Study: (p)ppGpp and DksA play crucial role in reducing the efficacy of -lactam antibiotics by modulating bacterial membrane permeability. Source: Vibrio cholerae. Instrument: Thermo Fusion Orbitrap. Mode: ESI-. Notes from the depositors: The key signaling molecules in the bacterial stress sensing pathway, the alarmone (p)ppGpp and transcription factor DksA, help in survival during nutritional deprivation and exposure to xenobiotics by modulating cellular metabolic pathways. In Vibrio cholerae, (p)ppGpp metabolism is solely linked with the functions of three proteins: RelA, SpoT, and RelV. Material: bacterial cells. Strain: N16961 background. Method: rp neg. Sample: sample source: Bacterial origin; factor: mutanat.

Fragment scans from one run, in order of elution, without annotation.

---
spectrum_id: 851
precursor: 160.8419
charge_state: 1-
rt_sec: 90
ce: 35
mass_to_charge: [85.9699,98.9881,119.9281,149.9816,149.9880,150.0013,160.8419]
height: [0.64,0.63,0.68,0.68,0.85,0.64,1.00]

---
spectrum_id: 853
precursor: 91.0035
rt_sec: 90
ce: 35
mass_to_charge: [52.0271,67.0849,72.9926,76.0307]
height: [0.99,1.00,0.88,0.95]

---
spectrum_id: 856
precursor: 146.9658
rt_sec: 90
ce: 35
mass_to_charge: [57.0342,61.9881,85.0292,101.0239,103.0396,129.0189]
height: [0.03,1.00,0.03,0.03,0.01,0.05]

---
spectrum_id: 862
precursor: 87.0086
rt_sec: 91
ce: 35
mass_to_charge: [57.7491,66.4907,77.9498,81.8532]
height: [1.00,0.92,0.89,0.97]

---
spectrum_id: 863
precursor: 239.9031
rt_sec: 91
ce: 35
mass_to_charge: [50.0236,52.9288,105.1377,154.9381,228.7520]
height: [1.00,0.87,0.91,0.99,0.93]

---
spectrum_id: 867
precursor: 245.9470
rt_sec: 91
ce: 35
mass_to_charge: [54.9883,61.9881,69.9168,104.9380,163.0488]
height: [0.09,1.00,0.09,0.10,0.10]

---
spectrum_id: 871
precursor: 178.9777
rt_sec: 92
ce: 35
mass_to_charge: [71.8993,90.9978,124.8900,128.0932,134.9875,153.0097,178.9772]
height: [0.09,0.71,0.09,0.11,1.00,0.09,0.10]

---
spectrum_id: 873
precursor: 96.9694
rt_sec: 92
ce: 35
mass_to_charge: [78.9587,79.9570,82.1011,87.0708]
height: [1.00,0.59,0.03,0.03]

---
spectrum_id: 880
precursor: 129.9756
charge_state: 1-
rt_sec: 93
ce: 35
mass_to_charge: [55.2063,61.9881,64.5387,76.6256,83.7998,94.4773,100.6022,111.0821]
height: [0.02,1.00,0.03,0.03,0.02,0.03,0.03,0.02]

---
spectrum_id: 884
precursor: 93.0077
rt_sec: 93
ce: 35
mass_to_charge: [52.5188,55.4751,79.5394,82.1726,83.3529,85.0757,88.7968]
height: [0.80,1.00,0.83,0.82,0.81,0.88,0.81]

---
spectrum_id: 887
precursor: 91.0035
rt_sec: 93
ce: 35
mass_to_charge: [52.1450,63.2633,68.0205,87.0124]
height: [0.86,0.77,0.89,1.00]

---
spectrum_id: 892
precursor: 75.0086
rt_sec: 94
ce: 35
mass_to_charge: [52.4371,53.8801,57.4306,59.6999,65.8385,69.0018,70.7440,72.6171,72.9475,75.0084]
height: [0.10,0.08,0.10,0.10,0.08,0.09,0.10,0.11,0.11,1.00]

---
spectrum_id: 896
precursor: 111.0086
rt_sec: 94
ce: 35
mass_to_charge: [52.7978,54.3640,59.7733,68.7531,71.3767,76.5273,78.9585,91.1664,93.8266,100.4957]
height: [0.67,0.74,0.79,0.83,0.91,0.75,1.00,0.84,0.79,0.77]

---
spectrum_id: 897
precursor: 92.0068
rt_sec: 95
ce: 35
mass_to_charge: [63.7528,65.3097]
height: [0.90,1.00]

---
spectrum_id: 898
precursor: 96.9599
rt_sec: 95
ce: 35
mass_to_charge: [54.8830,57.2387,78.9587,79.9570,85.3192,96.9598]
height: [0.02,0.02,0.71,0.49,0.02,1.00]

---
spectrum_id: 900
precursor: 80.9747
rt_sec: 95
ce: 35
mass_to_charge: [52.2665,57.9215,73.3029,73.6807]
height: [1.00,0.75,0.69,0.83]

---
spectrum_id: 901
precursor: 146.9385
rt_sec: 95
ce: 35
mass_to_charge: [61.9881]
height: [1.00]

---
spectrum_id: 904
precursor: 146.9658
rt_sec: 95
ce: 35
mass_to_charge: [61.9881,101.0239]
height: [1.00,0.01]

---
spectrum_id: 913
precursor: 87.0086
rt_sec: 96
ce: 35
mass_to_charge: [60.1871,67.3161,85.3764,87.0084]
height: [0.85,0.94,0.79,1.00]

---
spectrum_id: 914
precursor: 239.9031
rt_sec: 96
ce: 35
mass_to_charge: [66.9893,88.8862,126.1154,200.9644]
height: [0.82,1.00,0.82,0.87]

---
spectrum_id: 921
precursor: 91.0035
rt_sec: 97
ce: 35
mass_to_charge: [51.7220,51.8408,59.0683,68.6809,79.1358,79.1843]
height: [0.91,0.91,0.87,0.92,1.00,0.87]

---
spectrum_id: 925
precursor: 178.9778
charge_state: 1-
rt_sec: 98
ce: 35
mass_to_charge: [54.9168,90.9978,134.9875,170.1405]
height: [0.11,0.89,1.00,0.13]

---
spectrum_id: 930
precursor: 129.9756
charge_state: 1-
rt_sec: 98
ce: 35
mass_to_charge: [58.4108,59.4473,61.9881,80.4624,96.5762,97.1902]
height: [0.02,0.02,1.00,0.02,0.03,0.02]

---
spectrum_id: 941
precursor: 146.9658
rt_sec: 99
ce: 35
mass_to_charge: [61.9881]
height: [1.00]

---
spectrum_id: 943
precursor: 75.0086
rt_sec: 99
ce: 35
mass_to_charge: [52.1680,52.8784,75.0085]
height: [0.08,0.08,1.00]

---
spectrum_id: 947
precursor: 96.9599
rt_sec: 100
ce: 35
mass_to_charge: [53.9297,65.9312,78.9587,79.9571,80.9319,96.9598]
height: [0.03,0.03,0.87,0.58,0.03,1.00]

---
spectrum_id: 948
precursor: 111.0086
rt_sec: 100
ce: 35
mass_to_charge: [62.8389,63.4801,65.1781,69.5373,70.5979,72.8320,75.9507,79.1791,101.7519,109.2626]
height: [1.00,0.89,0.77,0.86,0.93,1.00,0.89,0.85,0.80,0.85]

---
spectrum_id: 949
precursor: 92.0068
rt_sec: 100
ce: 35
mass_to_charge: [60.2709,63.3093,63.8912,66.0567,75.1945]
height: [0.91,0.81,1.00,0.99,0.92]

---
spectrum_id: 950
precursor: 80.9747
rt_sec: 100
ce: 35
mass_to_charge: [50.9892,68.4176,73.5859]
height: [0.72,0.89,1.00]

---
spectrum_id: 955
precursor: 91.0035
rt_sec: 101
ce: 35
mass_to_charge: [50.8039,57.5077,63.9254,79.5624]
height: [0.84,0.97,1.00,0.92]

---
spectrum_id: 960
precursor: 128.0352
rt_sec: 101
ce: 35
mass_to_charge: [50.1252,54.5452,88.3580,94.0377,96.2496,96.8191,100.9673,104.1904,105.1498,128.0350]
height: [0.08,0.08,0.08,0.08,0.08,0.08,0.08,0.09,0.08,1.00]

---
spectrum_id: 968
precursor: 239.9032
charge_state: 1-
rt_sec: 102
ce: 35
mass_to_charge: [88.8669,133.8466,146.1463,179.8865,183.0454]
height: [0.79,0.84,0.88,0.86,1.00]

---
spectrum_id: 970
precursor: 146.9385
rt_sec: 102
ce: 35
mass_to_charge: [61.9881]
height: [1.00]

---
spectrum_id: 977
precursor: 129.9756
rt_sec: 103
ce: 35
mass_to_charge: [61.9880,104.8290,113.1977,125.0415]
height: [1.00,0.02,0.02,0.02]

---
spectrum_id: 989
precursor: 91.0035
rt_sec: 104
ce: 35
mass_to_charge: [58.8163,63.2574,65.4204,73.3115,78.0456,79.2233]
height: [0.85,0.87,0.94,0.91,1.00,0.84]

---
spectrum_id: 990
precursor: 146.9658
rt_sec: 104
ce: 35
mass_to_charge: [61.9881]
height: [1.00]

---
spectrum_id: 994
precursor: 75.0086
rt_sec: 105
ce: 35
mass_to_charge: [51.3728,55.8686,57.9467,75.0084]
height: [0.09,0.08,0.08,1.00]

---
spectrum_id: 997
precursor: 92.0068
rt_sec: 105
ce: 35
mass_to_charge: [59.7219,82.0842]
height: [1.00,0.98]

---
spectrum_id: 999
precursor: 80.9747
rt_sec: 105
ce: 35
mass_to_charge: [53.8083,53.8153,66.4298,76.1195]
height: [0.92,0.80,0.81,1.00]

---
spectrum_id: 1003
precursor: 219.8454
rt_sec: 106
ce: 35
mass_to_charge: [86.9537,109.1226,129.8665,130.8914,142.1360]
height: [0.58,0.79,1.00,0.66,0.79]

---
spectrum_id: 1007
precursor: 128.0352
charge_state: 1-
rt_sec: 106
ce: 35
mass_to_charge: [54.3039,84.6210,86.9231,104.8310,128.0350]
height: [0.06,0.07,0.07,0.07,1.00]

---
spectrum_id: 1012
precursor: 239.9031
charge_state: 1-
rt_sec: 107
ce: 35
mass_to_charge: [50.0825,64.2889,69.2829,69.6400,79.0411,93.2796,116.7070,121.2815,131.3916,173.5430,199.7395]
height: [0.56,0.51,0.63,0.52,0.63,0.64,0.60,0.58,0.63,1.00,0.57]

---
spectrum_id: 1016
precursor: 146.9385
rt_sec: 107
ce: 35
mass_to_charge: [61.9881]
height: [1.00]

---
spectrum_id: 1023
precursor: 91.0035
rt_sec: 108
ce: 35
mass_to_charge: [53.5137,55.9556,69.6460]
height: [0.91,1.00,0.88]

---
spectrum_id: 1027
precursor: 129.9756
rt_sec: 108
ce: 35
mass_to_charge: [61.9881,62.0307,63.9385,92.0023]
height: [1.00,0.02,0.02,0.02]

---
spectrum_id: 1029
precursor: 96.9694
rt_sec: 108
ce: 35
mass_to_charge: [54.0731,78.9588,79.9571]
height: [0.03,1.00,0.61]

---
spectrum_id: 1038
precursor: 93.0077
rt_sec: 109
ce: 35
mass_to_charge: [54.5343,73.2692,84.1013]
height: [0.92,1.00,0.83]

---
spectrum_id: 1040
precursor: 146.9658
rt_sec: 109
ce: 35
mass_to_charge: [61.9881]
height: [1.00]

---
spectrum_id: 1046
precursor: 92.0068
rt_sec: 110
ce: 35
mass_to_charge: [75.3676,83.3308,86.0381,89.2793]
height: [1.00,0.80,0.90,0.83]

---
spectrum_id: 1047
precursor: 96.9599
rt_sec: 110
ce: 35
mass_to_charge: [60.9606,78.9587,79.9571,96.9598]
height: [0.03,0.57,0.52,1.00]

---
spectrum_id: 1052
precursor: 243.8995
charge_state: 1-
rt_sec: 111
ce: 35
mass_to_charge: [61.9881,77.9156,89.1053,110.1258,114.0557,197.9057]
height: [1.00,0.06,0.05,0.05,0.07,0.14]

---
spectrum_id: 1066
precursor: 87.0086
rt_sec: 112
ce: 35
mass_to_charge: [81.9549,87.0083]
height: [0.76,1.00]

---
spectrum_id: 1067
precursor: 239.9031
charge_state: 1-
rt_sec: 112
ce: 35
mass_to_charge: [52.7161,58.5352,64.1796,69.0879,83.1609,84.7527,107.4461,111.6600,172.6333,173.5439]
height: [0.53,0.61,0.56,0.51,0.57,0.54,0.57,0.47,0.56,1.00]

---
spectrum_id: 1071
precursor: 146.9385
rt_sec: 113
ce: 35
mass_to_charge: [61.9881]
height: [1.00]

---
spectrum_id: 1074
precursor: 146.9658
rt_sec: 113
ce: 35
mass_to_charge: [61.9881]
height: [1.00]

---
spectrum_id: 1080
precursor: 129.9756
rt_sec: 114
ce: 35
mass_to_charge: [61.9881,82.0655,99.9346,107.1122,121.9636]
height: [1.00,0.02,0.03,0.03,0.03]

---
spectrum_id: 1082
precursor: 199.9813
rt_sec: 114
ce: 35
mass_to_charge: [53.0229,61.9881,71.0134,162.8384,164.8354]
height: [0.06,1.00,0.11,0.20,0.21]

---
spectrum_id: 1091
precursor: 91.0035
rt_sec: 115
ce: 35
mass_to_charge: [50.6991,51.0242,51.5310,53.4015,54.1859,54.1961,54.2104,56.5235,61.6588,64.3206,66.8601,70.5172,71.3274]
height: [0.69,0.80,0.76,0.72,0.81,1.00,0.77,0.91,0.74,0.71,0.72,0.76,0.69]

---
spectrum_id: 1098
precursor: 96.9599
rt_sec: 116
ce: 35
mass_to_charge: [71.9375,78.9588,79.9571,91.0044,96.9598]
height: [0.03,0.60,0.45,0.03,1.00]

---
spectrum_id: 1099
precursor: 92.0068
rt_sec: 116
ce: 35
mass_to_charge: [52.6561,57.2168,66.5141,71.5945,90.0618]
height: [0.92,0.97,0.98,1.00,0.98]

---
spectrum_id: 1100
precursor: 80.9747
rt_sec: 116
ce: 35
mass_to_charge: [50.5293,59.0814,69.0704]
height: [0.81,0.78,1.00]

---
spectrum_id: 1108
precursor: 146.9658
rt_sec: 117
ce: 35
mass_to_charge: [61.9881]
height: [1.00]

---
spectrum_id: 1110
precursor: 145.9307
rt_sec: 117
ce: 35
mass_to_charge: [61.9880,67.9608,71.8774,101.9335,112.0168]
height: [1.00,0.59,0.68,0.63,0.64]

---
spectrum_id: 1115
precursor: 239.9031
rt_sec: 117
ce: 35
mass_to_charge: [60.7331,73.6205,77.6977,80.1487,89.7352,173.5547,209.2403,219.7969,220.9881]
height: [0.30,0.29,0.28,0.30,0.29,1.00,0.33,0.34,0.30]

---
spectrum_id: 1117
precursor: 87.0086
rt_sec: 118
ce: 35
mass_to_charge: [52.8510,57.4425,59.7168,63.0836,87.0084]
height: [0.88,0.77,0.63,0.73,1.00]

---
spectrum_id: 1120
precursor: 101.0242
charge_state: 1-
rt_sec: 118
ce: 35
mass_to_charge: [65.3592,72.8234,84.6232]
height: [0.70,0.75,1.00]

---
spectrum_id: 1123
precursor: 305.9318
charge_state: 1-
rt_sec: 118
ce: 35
mass_to_charge: [59.0512,60.9446,75.9012,97.1055,98.0003,110.1225,128.0930,145.9313,149.9719,149.9981,150.0052,271.9402]
height: [0.29,0.29,0.31,0.31,1.00,0.33,0.36,0.30,0.37,0.41,0.35,0.36]

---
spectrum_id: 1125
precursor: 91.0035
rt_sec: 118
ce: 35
mass_to_charge: [50.0932,54.2339,58.0175,60.6565,61.9555,68.5087,78.5460,80.5599,83.5767,87.9774]
height: [0.77,0.85,0.93,0.71,0.84,0.83,0.84,0.94,0.76,1.00]

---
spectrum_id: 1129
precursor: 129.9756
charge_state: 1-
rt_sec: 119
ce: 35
mass_to_charge: [53.6908,61.9880,68.1733,70.1880,74.9189,78.5060,82.3163,86.4402,87.1076,94.6110,106.5111,110.5582,113.6992,121.3090]
height: [0.02,1.00,0.02,0.02,0.02,0.02,0.02,0.03,0.02,0.02,0.02,0.02,0.02,0.02]

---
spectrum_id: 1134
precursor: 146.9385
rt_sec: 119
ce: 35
mass_to_charge: [61.9880]
height: [1.00]

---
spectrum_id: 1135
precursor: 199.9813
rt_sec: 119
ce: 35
mass_to_charge: [53.9482,61.9881,93.9088,162.8385,164.8357]
height: [0.11,1.00,0.12,0.17,0.22]

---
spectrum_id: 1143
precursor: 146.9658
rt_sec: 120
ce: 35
mass_to_charge: [61.9881]
height: [1.00]

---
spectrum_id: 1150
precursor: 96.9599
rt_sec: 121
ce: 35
mass_to_charge: [78.9587,79.0084,79.9570,96.9598]
height: [0.61,0.02,0.44,1.00]

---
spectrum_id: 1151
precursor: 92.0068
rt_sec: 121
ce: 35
mass_to_charge: [57.1222,59.6025,68.2612]
height: [0.73,0.73,1.00]
